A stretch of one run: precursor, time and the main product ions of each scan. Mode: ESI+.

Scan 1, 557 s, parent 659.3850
188.067	19
207.064	100
207.079	31
247.105	35
336.078	32
463.910	29
545.716	31
614.248	21
618.301	26
618.329	32

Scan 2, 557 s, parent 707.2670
209.102	13
373.121	100
373.157	17
374.132	24
375.221	27
587.374	14
604.043	13
628.324	13
667.327	13
670.277	12

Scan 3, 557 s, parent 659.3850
133.088	12
177.111	11
196.111	14
205.098	14
207.059	28
207.071	21
336.098	10
601.299	10
604.230	11
659.392	100

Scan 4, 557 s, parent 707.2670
150.037	30
201.084	28
357.145	34
373.121	100
373.137	35
612.256	69
625.305	25
667.327	28
672.329	41
707.257	39

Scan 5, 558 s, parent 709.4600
151.156	38
207.139	50
265.072	35
342.128	63
357.160	67
358.120	60
518.131	36
621.331	69
669.314	100
685.350	36

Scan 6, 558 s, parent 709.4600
241.072	38
323.181	53
357.146	78
515.521	57
541.269	40
576.317	38
594.399	53
650.286	39
659.350	100
669.317	79

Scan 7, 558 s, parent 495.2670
238.955	17
277.163	24
295.026	15
351.166	19
412.256	15
413.122	20
413.138	34
414.107	25
414.124	100
460.353	25

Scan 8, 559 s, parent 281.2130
92.057	52
93.069	64
121.097	32
135.119	50
158.010	100
158.152	65
195.073	34
224.137	62
225.132	37
281.212	50

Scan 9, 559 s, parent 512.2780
137.028	54
248.071	56
357.288	70
374.150	59
391.251	100
413.281	57
426.142	96
450.723	61
471.231	80
471.313	89

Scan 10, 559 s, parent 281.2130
81.073	44
93.073	58
95.086	51
109.102	48
158.152	52
160.076	93
163.158	43
253.127	51
264.169	100
265.060	44

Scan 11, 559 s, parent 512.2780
204.154	59
207.061	65
231.094	86
317.181	76
341.137	100
398.228	78
453.246	68
469.264	84
471.174	64
477.269	67

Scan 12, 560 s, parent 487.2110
132.106	11
167.119	14
349.160	17
351.128	17
365.141	15
365.157	29
367.287	100
382.174	18
405.777	11
470.292	15

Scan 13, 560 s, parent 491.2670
232.081	7
233.081	5
246.098	6
360.836	7
367.100	6
368.115	6
369.101	22
409.137	10
410.131	100
491.270	5

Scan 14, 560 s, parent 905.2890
133.091	5
397.346	4
500.260	4
571.340	7
612.895	4
681.228	5
717.282	5
859.399	4
897.045	4
905.282	100

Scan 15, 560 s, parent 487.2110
138.128	44
177.102	28
181.079	32
254.153	40
276.166	29
367.284	100
367.295	38
368.285	48
387.213	29
406.140	32

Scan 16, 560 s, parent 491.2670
218.062	5
288.138	4
368.106	4
369.106	36
410.130	100

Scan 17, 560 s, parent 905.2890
125.101	3
207.069	3
305.159	4
484.588	3
516.743	2
554.276	3
589.991	3
593.181	2
843.215	4
905.289	100

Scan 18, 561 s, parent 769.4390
270.320	5
350.227	8
447.733	4
520.584	3
567.252	4
592.727	4
687.288	6
724.245	4
729.258	3
769.435	100

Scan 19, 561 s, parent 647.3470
135.086	77
279.095	52
313.250	100
353.188	58
395.102	61
523.734	71
530.366	62
540.164	56
607.362	88
607.383	52

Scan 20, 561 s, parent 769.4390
296.159	3
560.349	5
671.370	6
673.429	4
687.292	4
725.427	4
729.261	6
729.379	5
736.218	4
769.440	100

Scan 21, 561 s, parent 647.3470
315.199	68
373.138	57
451.748	72
504.760	100
530.019	65
545.233	76
565.308	59
597.816	57
606.357	100
607.384	88

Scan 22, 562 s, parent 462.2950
174.946	35
190.122	34
317.188	72
335.158	60
336.119	33
376.187	40
421.230	89
421.261	37
446.341	35
462.292	100

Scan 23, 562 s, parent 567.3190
195.035	41
270.327	100
323.212	49
385.210	45
468.226	43
476.788	45
505.232	45
517.301	100
517.814	100
521.339	41

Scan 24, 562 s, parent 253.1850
93.069	50
152.064	69
155.095	58
170.095	81
184.116	88
196.096	53
198.141	100
225.160	58
226.082	59
238.064	53

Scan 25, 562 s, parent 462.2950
226.168	34
264.212	35
320.202	34
325.200	34
335.145	42
339.148	86
341.107	34
364.297	88
392.305	36
462.292	100

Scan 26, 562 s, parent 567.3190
109.027	30
178.134	63
181.084	28
206.087	100
228.061	38
401.178	43
505.387	37
526.792	31
540.294	31
567.320	86

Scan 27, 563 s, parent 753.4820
281.144	48
357.138	53
373.138	52
398.303	100
419.180	30
494.223	47
625.326	61
656.351	30
671.313	40
713.310	41

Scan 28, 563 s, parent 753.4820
386.167	46
393.117	37
399.230	100
543.320	34
630.962	34
643.765	48
646.698	79
648.807	36
691.394	41
695.386	44

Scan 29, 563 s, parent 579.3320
121.103	34
207.037	33
251.096	56
287.125	100
290.157	38
356.215	34
369.206	35
479.535	34
506.202	36
540.263	44

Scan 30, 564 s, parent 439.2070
222.131	4
357.148	100
358.153	24
439.204	6

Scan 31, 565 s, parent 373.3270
187.118	6
192.091	5
209.204	60
229.093	5
236.114	7
268.304	6
291.282	100
292.284	22
292.299	6
313.181	8

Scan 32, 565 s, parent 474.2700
116.114	5
141.072	8
172.175	6
205.123	7
309.108	5
351.133	100
352.140	27
353.262	5
389.228	6
391.026	7

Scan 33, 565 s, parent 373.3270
106.070	6
150.147	7
163.114	6
180.158	7
209.201	72
210.213	13
287.157	7
291.280	100
292.212	8
333.248	6

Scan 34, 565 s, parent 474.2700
231.140	5
304.204	6
351.131	100
352.127	16
357.158	5
369.141	5
392.296	6
433.177	5
434.323	5
456.428	5

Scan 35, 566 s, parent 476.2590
166.135	55
252.191	37
257.126	36
335.284	65
353.140	100
355.127	37
395.308	63
415.324	36
435.185	36
459.320	62

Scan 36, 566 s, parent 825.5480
238.226	9
255.097	6
421.181	7
447.228	5
480.749	6
529.143	5
542.220	7
603.290	7
800.851	5
825.551	100

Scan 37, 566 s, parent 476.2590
109.106	100
195.105	47
204.105	53
237.079	36
264.148	36
274.130	82
339.247	37
353.102	44
380.014	46
435.184	42

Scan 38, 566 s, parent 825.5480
457.218	4
530.358	4
535.336	4
544.624	5
743.165	5
745.200	4
747.728	5
764.340	6
785.381	4
825.555	100

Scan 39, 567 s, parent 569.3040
157.123	100
210.140	64
231.098	48
257.111	48
349.211	69
427.137	53
433.201	57
446.238	59
447.043	50
454.264	72

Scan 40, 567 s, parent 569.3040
171.034	49
265.118	63
327.149	51
384.187	48
413.247	52
433.977	62
440.166	57
442.209	60
464.182	49
465.245	100

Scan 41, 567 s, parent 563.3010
111.123	5
123.114	5
123.123	5
277.107	5
441.799	9
460.361	4
465.121	4
505.323	4
523.306	4
563.309	100

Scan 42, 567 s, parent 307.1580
133.102	31
147.120	73
177.167	35
207.123	59
208.099	29
219.173	39
262.086	29
275.096	100
290.120	84
291.137	31

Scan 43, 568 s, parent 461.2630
227.168	70
274.187	73
333.177	100
337.140	70
367.198	71
380.114	93
380.134	70
405.187	54
417.312	66
420.188	64

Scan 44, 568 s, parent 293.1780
79.059	95
91.049	46
91.058	89
95.089	100
97.066	78
123.082	81
135.123	59
166.163	64
212.235	60
224.155	87

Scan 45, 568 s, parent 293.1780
83.087	62
91.053	100
123.121	76
152.111	39
163.081	65
223.139	61
224.000	53
237.155	45
245.054	76
252.237	41

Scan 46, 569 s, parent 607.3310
130.045	28
207.061	25
301.077	28
310.081	25
341.164	26
420.210	50
463.874	52
506.297	100
567.284	51
571.399	26

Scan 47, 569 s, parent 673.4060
281.082	18
337.192	14
337.239	17
394.201	19
453.114	21
497.259	22
593.364	16
628.314	16
655.236	14
673.399	100

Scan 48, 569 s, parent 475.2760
81.074	6
311.206	5
351.134	33
351.151	5
352.132	100
353.121	17
353.137	25
355.151	7
356.146	6
434.249	5

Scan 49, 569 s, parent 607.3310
296.086	48
301.170	55
334.152	100
369.157	60
406.213	51
444.271	53
448.289	57
561.260	49
590.273	54
590.317	59

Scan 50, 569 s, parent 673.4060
173.135	72
287.162	85
295.193	100
310.077	76
362.270	71
407.193	69
465.143	100
540.208	98
557.256	79
570.170	66

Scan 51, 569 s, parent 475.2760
351.132	27
352.137	100
353.135	35
364.207	4
435.225	6
475.270	19

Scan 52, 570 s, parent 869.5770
206.127	7
395.152	5
484.327	3
542.490	3
691.310	5
729.068	4
738.391	4
789.783	3
802.251	4
869.581	100

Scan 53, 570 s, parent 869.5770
396.423	5
506.238	4
563.510	4
587.181	4
617.991	4
641.365	4
665.154	4
756.542	6
849.399	4
869.582	100

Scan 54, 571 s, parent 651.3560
171.015	38
207.066	47
265.105	41
317.219	100
418.170	49
509.006	62
529.021	43
587.360	44
611.270	46
634.342	48

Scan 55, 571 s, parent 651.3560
137.063	57
172.076	52
319.235	100
338.275	46
375.129	52
487.788	66
492.733	85
523.086	52
534.281	54
591.351	49

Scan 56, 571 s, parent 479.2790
217.013	17
240.191	16
250.146	18
296.187	18
296.296	16
300.192	28
351.134	100
352.139	15
439.248	15
452.312	14

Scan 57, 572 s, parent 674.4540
103.041	100
133.087	58
133.095	21
147.062	29
191.097	19
207.123	21
517.286	50
533.767	19
558.729	29
566.820	16

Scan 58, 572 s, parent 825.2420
149.026	39
189.059	24
637.289	18
660.961	19
698.271	15
747.603	25
767.204	38
768.216	15
795.431	25
825.243	100

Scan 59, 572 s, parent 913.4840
115.080	3
357.138	2
618.425	3
633.518	2
636.649	2
756.840	3
771.304	2
832.226	3
871.405	3
913.481	100

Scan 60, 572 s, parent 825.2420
207.067	29
247.109	20
355.084	22
413.117	21
457.238	35
702.999	18
740.039	27
767.193	22
768.221	23
825.248	100

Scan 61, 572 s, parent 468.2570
154.039	37
301.161	64
338.177	31
344.139	37
356.818	100
371.171	34
372.676	33
375.319	30
404.097	44
468.262	79

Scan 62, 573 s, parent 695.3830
201.059	56
207.069	100
214.139	65
288.154	53
304.206	74
309.148	79
399.152	52
605.328	53
614.327	61
655.009	86

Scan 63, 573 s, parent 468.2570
193.146	45
227.130	41
256.129	41
279.131	62
340.802	100
365.241	49
387.170	74
415.236	47
423.238	44
451.200	49

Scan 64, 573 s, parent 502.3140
89.063	39
103.035	44
103.042	47
131.069	100
131.082	65
165.093	35
233.190	50
277.219	61
373.189	54
421.324	40

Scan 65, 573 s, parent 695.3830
210.082	51
314.832	100
353.206	38
413.076	69
448.877	41
526.256	44
587.218	39
610.254	34
634.527	86
659.200	46

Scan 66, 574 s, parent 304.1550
84.964	4
155.092	4
206.081	23
206.093	6
222.114	100
287.256	5

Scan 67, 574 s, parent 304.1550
116.052	9
119.095	12
166.057	9
206.082	42
206.096	10
207.080	14
207.125	7
222.113	100
223.111	10
230.189	11

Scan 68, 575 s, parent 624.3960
130.039	29
184.069	45
184.078	75
252.194	52
374.278	44
401.197	59
479.018	50
496.259	100
557.346	26
566.538	60

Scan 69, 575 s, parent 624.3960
112.122	77
210.081	94
338.251	81
405.150	69
408.219	79
423.238	73
497.237	73
539.191	88
558.132	100
607.361	73

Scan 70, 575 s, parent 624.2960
124.946	5
352.124	6
387.156	6
437.195	11
469.226	5
472.082	6
482.389	6
509.304	6
602.872	8
624.303	100

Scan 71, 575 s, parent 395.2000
83.089	73
100.117	77
150.127	67
164.942	65
269.122	100
283.043	73
309.216	73
321.222	73
378.107	83
378.256	63

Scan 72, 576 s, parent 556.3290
199.093	100
210.195	58
235.101	54
325.254	82
395.232	58
423.163	66
426.225	62
521.228	80
525.743	78
539.218	74

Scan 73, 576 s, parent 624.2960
179.070	40
210.084	100
265.112	51
296.335	50
369.234	50
403.189	77
433.171	43
437.836	67
441.238	44
451.225	70

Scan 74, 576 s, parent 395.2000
132.041	35
136.075	36
142.159	51
162.199	36
266.167	40
311.166	38
314.177	59
314.281	100
336.225	63
354.207	56

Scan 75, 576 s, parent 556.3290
180.131	58
264.122	53
286.145	66
289.155	50
305.168	53
317.121	68
421.238	100
454.251	56
493.785	52
513.238	92

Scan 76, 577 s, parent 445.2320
89.059	19
121.063	28
122.075	14
185.117	64
189.016	71
301.146	67
302.151	15
333.127	100
333.141	65
334.141	25

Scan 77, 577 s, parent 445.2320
89.061	15
166.096	13
171.008	16
185.113	21
189.014	14
189.022	8
210.119	9
271.166	10
301.145	22
333.133	100

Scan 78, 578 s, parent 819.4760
273.135	10
421.228	100
421.246	86
422.248	14
423.240	6
633.072	12
678.347	7
713.318	8
753.508	8
819.469	6

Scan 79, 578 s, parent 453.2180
125.108	12
151.070	14
166.103	28
209.072	14
238.123	24
255.162	14
270.239	19
276.248	11
371.163	100
400.145	23

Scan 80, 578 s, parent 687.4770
87.048	48
89.060	83
133.085	100
141.165	82
177.122	54
259.143	29
411.246	38
502.459	57
651.304	35
665.853	31

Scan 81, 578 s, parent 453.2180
100.116	11
110.034	13
138.073	26
166.122	25
210.084	10
210.094	16
238.120	14
270.253	10
336.257	15
371.164	100

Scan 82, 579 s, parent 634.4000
89.061	55
103.043	93
133.089	46
173.049	40
233.189	100
235.125	54
277.217	80
329.196	47
617.390	91
618.413	65

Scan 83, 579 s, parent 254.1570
91.058	56
100.993	55
160.047	44
171.114	37
172.170	100
189.043	38
198.139	35
224.150	43
239.170	77
239.177	43

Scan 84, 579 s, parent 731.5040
71.088	48
89.063	100
117.092	92
133.091	32
161.117	47
177.114	52
233.179	63
589.529	36
590.527	34
690.950	33

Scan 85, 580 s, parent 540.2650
139.116	48
215.189	41
220.150	71
248.211	86
306.726	41
308.177	51
410.229	100
458.362	71
499.024	62
499.271	62

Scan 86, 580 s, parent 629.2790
351.134	64
360.227	66
409.863	73
448.133	47
470.161	100
513.364	69
531.226	78
591.251	64
612.819	56
615.004	58

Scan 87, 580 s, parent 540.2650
135.082	64
192.175	73
266.936	55
278.999	100
324.154	53
413.207	62
422.362	62
430.320	62
494.297	76
523.364	58

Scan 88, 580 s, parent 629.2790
164.093	46
249.109	45
348.309	72
378.173	68
417.684	71
434.198	78
465.390	54
569.279	100
588.316	78
594.472	51

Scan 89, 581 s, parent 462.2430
89.059	100
100.113	97
102.067	88
210.101	63
210.113	74
291.180	68
320.186	66
328.234	85
353.198	74
418.235	62

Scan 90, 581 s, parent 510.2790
209.096	19
233.150	29
319.172	82
337.174	65
347.162	42
365.173	100
365.191	28
366.179	36
369.207	22
476.796	27

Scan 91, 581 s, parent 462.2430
89.063	100
102.066	58
175.103	38
225.175	46
261.043	45
303.763	39
320.177	52
405.294	40
432.269	75
445.284	38

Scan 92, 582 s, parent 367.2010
135.023	20
135.032	17
153.044	15
191.090	58
195.086	9
255.107	66
311.160	23
311.173	100
312.173	10
327.156	9

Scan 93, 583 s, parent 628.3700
140.073	85
247.149	94
319.392	79
346.143	77
347.205	60
470.202	100
488.203	60
513.169	60
565.333	70
582.360	62

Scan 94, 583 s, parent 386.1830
223.215	30
223.229	40
232.120	29
241.052	31
256.050	30
268.128	33
269.126	31
282.149	33
283.141	48
330.151	100

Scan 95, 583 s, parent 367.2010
135.029	14
163.030	16
191.089	100
195.081	16
199.041	25
255.104	56
255.118	15
311.160	16
311.174	61
327.139	34

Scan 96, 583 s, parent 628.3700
380.988	60
402.281	78
412.282	72
476.174	69
529.222	70
529.339	70
580.174	66
586.368	66
608.362	100
611.388	64

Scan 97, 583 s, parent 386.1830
88.056	24
144.953	21
169.100	25
254.123	27
261.033	24
270.128	25
305.297	100
329.149	52
330.148	73
345.220	27

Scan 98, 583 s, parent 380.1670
156.997	25
180.000	100
189.002	37
208.031	20
212.013	26
223.030	43
225.045	24
283.082	33
283.098	20
287.051	22

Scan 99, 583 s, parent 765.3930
289.104	80
290.105	6
331.112	7
331.131	5
405.186	100
406.182	7
406.195	11
725.345	10
725.377	16

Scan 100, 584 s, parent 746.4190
383.197	27
383.211	33
384.208	94
385.210	100
386.214	38
387.137	5
387.220	4
746.410	4

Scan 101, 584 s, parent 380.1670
167.009	26
179.999	100
189.002	32
208.032	38
212.013	32
223.026	35
225.046	40
240.036	26
283.086	59
297.110	23

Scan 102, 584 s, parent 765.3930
119.044	6
289.103	58
290.107	10
303.119	4
331.113	13
405.187	100
406.189	11
691.314	6
725.359	16
765.388	6

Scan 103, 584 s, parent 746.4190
383.205	60
384.208	100
385.210	89
386.211	63

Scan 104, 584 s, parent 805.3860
445.178	4
569.250	5
611.226	10
611.248	10
643.301	100
644.300	24
644.325	7
685.314	47
686.319	14

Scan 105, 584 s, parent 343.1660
152.070	41
189.036	43
189.049	62
205.097	44
218.100	49
233.072	100
240.109	47
267.095	42
292.163	67
321.180	98

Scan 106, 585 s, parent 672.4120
278.214	74
385.318	78
400.199	72
427.122	85
597.257	91
599.802	68
630.904	100
631.252	76
655.346	76
666.336	78

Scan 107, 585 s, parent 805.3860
445.185	4
495.163	5
611.239	18
643.301	100
644.301	22
685.313	44
686.318	15
759.391	5

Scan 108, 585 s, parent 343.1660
145.024	48
152.060	51
205.090	42
233.077	100
240.108	52
240.122	83
285.206	49
294.252	57
321.181	90
321.684	73

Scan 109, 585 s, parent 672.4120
116.080	51
177.111	66
271.040	47
438.216	50
569.335	100
573.498	43
608.289	46
630.136	41
638.384	42
652.684	74

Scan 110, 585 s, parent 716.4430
311.118	26
378.224	39
383.198	100
601.177	36
607.254	37
625.236	33
665.305	27
675.289	45
675.882	30
675.916	33

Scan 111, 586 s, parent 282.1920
81.066	34
83.086	34
156.044	36
170.093	48
184.107	42
184.120	58
185.118	100
187.859	29
211.134	31
212.152	28

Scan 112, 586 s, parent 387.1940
175.087	22
216.997	21
219.107	34
233.070	54
248.116	23
260.137	26
277.093	36
321.197	23
347.137	24
365.208	100

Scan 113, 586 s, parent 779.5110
89.060	32
131.076	23
133.084	100
133.095	26
175.101	21
177.111	50
177.123	27
233.189	27
255.165	28
277.221	69

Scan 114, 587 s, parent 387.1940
105.077	56
143.063	49
156.110	71
161.141	52
202.167	67
233.076	68
246.096	81
266.262	48
355.270	68
365.203	100

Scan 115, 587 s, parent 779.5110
131.068	35
131.077	39
133.085	100
133.094	23
175.113	39
177.117	50
191.108	26
219.125	27
277.214	49
321.243	32

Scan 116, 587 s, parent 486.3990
137.104	64
138.129	31
218.095	29
219.956	45
228.127	30
321.201	30
336.238	30
365.150	100
442.237	41
464.244	34

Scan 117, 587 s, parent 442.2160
141.136	31
147.078	45
172.182	80
290.148	44
315.120	100
319.188	39
322.165	37
401.190	34
401.971	34
420.217	32

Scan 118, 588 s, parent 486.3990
120.021	34
248.078	33
259.094	34
265.102	30
302.148	32
365.145	100
365.163	39
442.243	45
464.769	38
468.451	62

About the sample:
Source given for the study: cover crops
Preparation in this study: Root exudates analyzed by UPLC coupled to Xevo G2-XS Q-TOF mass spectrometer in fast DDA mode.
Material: root exudate
Study: CoverCrop RootExudates LCMS/MS DDA
Repository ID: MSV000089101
